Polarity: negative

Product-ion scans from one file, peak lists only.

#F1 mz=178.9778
[90.9982,100]
[94.9931,8]
[122.9595,6]
[134.9882,100]
[150.9542,6]
[178.9780,11]

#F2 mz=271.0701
[92.9869,63]
[116.0509,100]
[193.9710,47]
[203.0832,87]

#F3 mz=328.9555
[70.2938,100]
[90.7621,21]
[96.5643,19]
[108.1945,20]
[114.9514,78]
[136.0117,19]
[156.4069,18]
[214.1583,20]

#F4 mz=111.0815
[57.3158,16]
[69.0341,31]
[70.1975,100]
[76.3911,16]

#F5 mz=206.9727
[75.0031,61]
[87.9254,3]
[94.9931,7]
[103.9204,3]
[118.9932,100]
[125.8735,3]
[127.8707,7]
[162.8400,3]
[162.9831,85]
[206.9732,9]

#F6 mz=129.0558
[50.8409,11]
[51.1623,10]
[52.5478,10]
[56.0648,10]
[59.6137,10]
[61.5026,10]
[69.3341,100]
[69.6286,71]
[70.2040,10]
[83.2669,10]

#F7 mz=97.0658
[69.0342,3]
[78.9589,100]
[95.0501,10]
[97.0659,2]

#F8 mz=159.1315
[69.9701,3]
[115.0764,100]

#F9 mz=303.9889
[59.0132,20]
[69.0228,27]
[103.9203,53]
[114.9484,39]
[162.8931,9]
[171.0113,64]
[204.0086,9]
[215.0010,100]
[232.0029,27]
[258.9906,37]

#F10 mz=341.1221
[115.0764,70]
[159.0664,100]
[181.0484,7]

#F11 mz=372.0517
[115.0764,37]
[130.9436,99]
[187.0063,72]
[228.0092,100]
[229.0169,91]
[230.9961,75]
[269.0471,33]
[271.9984,56]
[285.0789,73]
[372.0523,97]

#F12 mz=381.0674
[96.9410,4]
[114.9517,54]
[138.9516,17]
[156.9622,17]
[178.9830,8]
[195.0143,18]
[196.9937,7]
[220.9937,16]
[239.0041,100]
[381.0675,13]

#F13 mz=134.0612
[53.2270,14]
[65.8425,17]
[67.2730,16]
[69.9337,100]
[70.4927,58]
[70.5090,56]
[72.5535,16]
[83.1108,14]
[88.7257,15]
[105.6415,16]

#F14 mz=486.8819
[68.0089,14]
[70.0628,100]
[72.0028,14]
[130.0052,15]

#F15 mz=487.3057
[79.8736,94]
[103.9056,93]
[129.0996,98]
[156.1663,100]
[248.9906,96]

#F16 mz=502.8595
[69.0501,100]
[69.9892,19]
[104.8806,6]
[112.9854,19]
[115.0805,6]
[116.0304,6]
[196.8835,6]
[213.1965,6]
[392.3376,7]
[398.1180,7]

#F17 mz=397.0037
[79.9572,31]
[80.9647,5]
[107.0502,100]
[187.0072,84]

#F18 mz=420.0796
[69.0829,100]
[107.0499,45]
[164.0686,6]
[175.8018,7]
[187.0069,41]
[244.9786,7]
[383.9995,8]

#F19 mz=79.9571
[69.9641,5]
[71.2326,1]
[71.7128,1]
[79.9572,100]

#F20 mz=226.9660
[70.9988,7]
[86.9939,18]
[102.9890,44]
[114.9890,10]
[130.9839,100]
[158.9789,30]

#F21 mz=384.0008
[63.0552,1]
[68.9963,30]
[74.9905,1]
[99.8715,1]
[138.9614,1]
[147.1282,1]
[149.0096,2]
[352.9468,2]
[368.9760,7]
[384.0004,100]

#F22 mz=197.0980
[95.9446,11]
[96.0866,12]
[96.9613,16]
[97.9604,36]
[112.9563,42]
[113.9554,100]
[140.9512,21]
[141.9502,45]
[160.8420,27]
[162.8391,66]

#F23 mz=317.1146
[80.9877,56]
[84.9901,60]
[100.8681,57]
[100.8756,64]
[136.0770,100]
[229.2793,50]

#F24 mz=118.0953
[55.0711,4]
[81.9946,3]
[88.9032,4]
[97.1092,4]
[100.9257,45]
[118.0953,100]

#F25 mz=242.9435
[118.9665,56]
[146.9616,100]
[174.9567,44]

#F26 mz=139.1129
[51.8716,18]
[55.1380,16]
[69.7757,100]
[97.2155,15]

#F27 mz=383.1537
[68.9909,3]
[69.0000,2]
[79.9572,4]
[96.9600,100]
[383.1536,19]

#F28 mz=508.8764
[70.0422,100]
[81.1108,17]
[83.0583,16]
[176.8455,14]
[280.7632,15]
[294.3040,14]
[404.9985,13]

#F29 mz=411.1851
[68.9483,9]
[68.9590,7]
[79.9571,3]
[96.9600,100]
[411.1854,18]

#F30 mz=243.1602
[59.0134,100]
[71.7209,3]
[115.8795,3]
[122.2518,3]

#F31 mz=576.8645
[57.3463,10]
[58.9080,10]
[69.4638,100]
[110.8376,11]
[112.4076,10]
[142.7452,13]
[227.4934,10]
[330.2119,10]

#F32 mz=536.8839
[68.9241,100]
[88.5412,4]
[92.9276,26]
[94.9250,10]
[100.4895,6]
[132.2352,4]
[249.6349,4]
[291.5548,4]

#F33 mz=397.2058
[68.9757,3]
[79.9571,4]
[96.9600,100]
[397.2062,25]

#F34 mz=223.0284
[59.9667,9]
[74.9905,49]
[93.0012,16]
[96.9599,12]
[149.0096,28]
[167.1340,1]
[195.1040,1]
[206.9967,3]
[214.0581,1]
[223.0284,100]

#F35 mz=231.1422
[57.0214,24]
[84.9382,43]
[96.9597,23]
[99.9256,100]
[100.9334,29]
[116.9281,26]
[129.9365,49]
[142.9442,29]
[175.9407,23]
[231.1420,47]

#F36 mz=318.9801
[53.7647,8]
[69.1660,100]
[72.3563,10]
[81.4977,8]
[97.2155,10]
[111.9135,8]
[118.9922,18]
[168.9893,15]

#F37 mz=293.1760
[71.0136,7]
[96.9599,3]
[148.0530,15]
[177.0921,9]
[192.1155,8]
[205.1235,19]
[220.1470,47]
[221.1546,100]
[236.1055,49]

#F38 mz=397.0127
[55.9040,95]
[70.9359,88]
[96.9599,100]
[112.0179,83]
[127.0064,90]
[257.2347,90]
[329.6791,90]

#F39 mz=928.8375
[156.9878,8]
[180.9719,41]
[234.1543,7]
[242.9016,7]
[248.9607,100]
[286.8609,10]
[288.8599,7]
[316.9479,41]
[384.9364,7]
[571.4827,7]

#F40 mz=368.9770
[118.9926,30]
[168.9894,100]
[218.9863,5]
[368.9759,4]

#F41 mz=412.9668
[68.9695,100]
[115.1156,6]
[117.8841,7]
[129.0828,6]
[137.1671,6]
[155.0583,6]
[156.8202,6]
[168.9894,61]
[293.2529,6]
[364.1589,6]

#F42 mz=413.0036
[68.9663,11]
[69.0737,10]
[74.9905,4]
[146.9571,34]
[149.0092,12]
[164.9673,9]
[218.9602,6]
[220.9761,100]
[366.9987,27]
[369.0153,15]

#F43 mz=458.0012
[54.9421,9]
[87.9660,11]
[146.9574,34]
[159.1641,11]
[220.9760,100]
[312.1723,13]
[366.9990,16]
[369.0143,75]

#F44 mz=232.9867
[70.0258,7]
[70.0519,10]
[97.0119,100]
[112.9857,47]
[131.0826,6]

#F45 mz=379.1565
[69.0038,7]
[79.9572,4]
[119.0501,10]
[183.0123,85]
[311.1692,100]

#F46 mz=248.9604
[112.9857,100]

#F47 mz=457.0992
[79.9573,6]
[119.0503,12]
[183.0124,81]
[311.1694,100]
[311.2066,2]

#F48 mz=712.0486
[93.0175,41]
[101.0425,26]
[103.9200,20]
[112.9307,100]
[173.0215,20]
[176.9839,19]
[194.9745,41]
[213.9720,17]
[376.9901,46]
[459.0328,17]

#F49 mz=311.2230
[79.9573,7]
[119.0504,16]
[170.0049,3]
[183.0123,100]
[184.0195,10]
[197.0278,4]

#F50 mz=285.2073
[66.7926,6]
[66.9644,7]
[69.2979,63]
[97.5886,6]
[223.2068,100]

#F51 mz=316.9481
[68.9651,30]
[112.9860,100]

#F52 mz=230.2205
[69.7924,3]
[69.8052,3]
[69.8287,2]
[230.2205,100]

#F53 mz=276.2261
[79.9571,7]
[121.0292,4]
[127.1129,9]
[134.0371,9]
[163.8296,4]
[189.1288,7]
[205.1600,100]
[230.2224,4]
[233.1552,48]

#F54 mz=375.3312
[69.9829,8]
[77.9419,4]
[79.9571,5]
[88.0524,4]
[180.8560,3]
[230.2200,100]
[288.1701,9]

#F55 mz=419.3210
[53.0075,9]
[69.0366,100]
[91.0236,8]
[108.8657,8]
[109.0039,9]
[139.0313,8]
[230.2197,17]
[305.3454,7]
[330.0169,11]
[412.0450,7]

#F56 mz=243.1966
[59.0134,100]
[243.1965,4]

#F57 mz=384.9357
[68.8905,15]
[68.9155,11]
[112.9857,100]

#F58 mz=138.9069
[62.8979,4]
[92.9012,11]
[94.9171,100]

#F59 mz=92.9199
[63.0685,10]
[64.0062,13]
[65.0140,74]
[65.9983,11]
[69.8900,58]
[87.9252,26]
[90.9041,100]
[92.9199,93]

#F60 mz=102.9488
[50.9887,3]
[56.9429,4]
[58.9587,100]
[69.9642,11]
[70.9916,2]
[87.9254,79]
[100.0023,2]

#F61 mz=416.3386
[56.4759,49]
[64.6130,55]
[71.4560,57]
[71.7137,100]
[82.1479,52]
[125.4998,56]
[169.1654,47]
[248.6329,51]

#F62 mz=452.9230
[68.8930,22]
[112.9856,100]
[180.9738,3]

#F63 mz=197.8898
[61.9881,69]
[96.9409,14]
[98.9568,41]
[103.9203,18]
[114.9518,100]
[123.9023,15]
[141.9133,24]
[142.9468,54]
[153.9002,13]
[162.8393,12]

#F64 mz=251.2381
[59.0412,3]
[59.9061,3]
[65.0588,3]
[65.0771,3]
[76.9448,3]
[88.9455,3]
[114.9100,3]
[209.1922,12]
[210.0865,3]
[251.2386,100]

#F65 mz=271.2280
[59.0135,100]
[69.3410,2]
[271.2277,3]

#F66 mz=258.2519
[68.9384,12]
[87.9252,1]
[96.9602,1]
[102.9488,5]
[146.9387,2]
[210.7957,1]
[258.2522,100]

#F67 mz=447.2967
[53.9998,6]
[68.8792,5]
[68.9338,100]
[69.9769,6]
[120.8643,6]
[122.8799,6]
[180.9030,5]
[258.2529,12]
[282.8674,6]
[411.3535,6]

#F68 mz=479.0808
[57.9760,5]
[68.9205,100]
[96.9600,5]
[96.9761,5]
[149.0099,18]
[167.0202,6]
[169.0155,17]
[323.0193,28]
[418.8098,5]
[455.6613,5]

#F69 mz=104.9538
[59.8929,100]
[61.0576,79]
[82.9272,88]
[97.9990,83]

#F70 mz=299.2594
[59.0135,100]
[299.2601,4]

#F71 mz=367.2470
[59.0134,100]
[68.9910,52]
[96.0599,4]
[141.0214,3]
[165.0573,3]
[299.2589,24]

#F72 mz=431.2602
[68.9550,17]
[187.0381,4]
[195.0625,6]
[199.0378,18]
[273.0567,3]
[337.2382,7]
[341.2123,13]
[411.2547,20]
[415.2292,100]
[431.2619,28]

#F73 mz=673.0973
[78.9655,18]
[96.9762,21]
[98.9722,58]
[149.0218,10]
[152.9848,10]
[164.9970,9]
[169.0273,33]
[181.0086,7]
[249.0005,5]
[323.0203,100]

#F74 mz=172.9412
[68.9340,8]
[131.0824,100]

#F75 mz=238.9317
[59.0804,89]
[92.9277,100]
[115.8430,79]
[128.0951,72]
[148.8686,84]
[180.0633,75]
[185.8669,74]
[203.9511,78]
[205.0657,71]

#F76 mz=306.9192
[71.0136,62]
[85.0102,100]
[95.9067,46]
[96.0560,37]
[113.0605,38]
[127.0207,54]
[129.8672,78]
[189.1172,43]
[216.1606,45]
[290.1715,39]

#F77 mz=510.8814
[50.0716,24]
[58.8021,23]
[60.4371,24]
[61.4262,22]
[63.3300,24]
[70.4418,100]
[72.5406,25]
[121.2242,27]
[125.1059,22]
[265.9897,20]

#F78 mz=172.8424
[128.8781,7]
[131.0825,100]
[172.8432,46]

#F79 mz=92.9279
[55.5934,3]
[55.7131,4]
[61.1129,3]
[64.8272,3]
[70.6629,8]
[70.6850,13]
[70.7072,9]
[73.7148,3]
[80.7511,3]
[92.9279,100]

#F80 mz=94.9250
[53.2070,3]
[57.8020,3]
[59.3296,3]
[66.5861,3]
[70.1334,16]
[70.1553,17]
[70.1651,7]
[73.6614,2]
[91.5787,3]
[94.9249,100]

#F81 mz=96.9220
[78.9587,100]

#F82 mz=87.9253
[53.7139,2]
[55.2994,2]
[60.9925,23]
[63.3746,2]
[64.8729,2]
[68.4590,2]
[70.4620,6]
[71.2300,3]
[71.7003,2]
[87.9253,100]

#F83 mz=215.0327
[60.0612,84]
[62.9944,82]
[112.0418,78]
[112.0831,77]
[116.8852,71]
[117.9680,65]
[126.0123,100]
[158.1616,71]
[212.8528,85]

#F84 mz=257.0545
[124.0767,56]
[135.0378,81]
[167.1447,57]
[221.8416,100]

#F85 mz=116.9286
[99.9258,94]
[116.9286,100]

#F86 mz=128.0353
[69.9620,9]
[82.0295,4]
[128.0354,100]

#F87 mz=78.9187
[69.8932,1]
[78.9186,100]

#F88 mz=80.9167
[69.0166,1]
[80.9166,100]
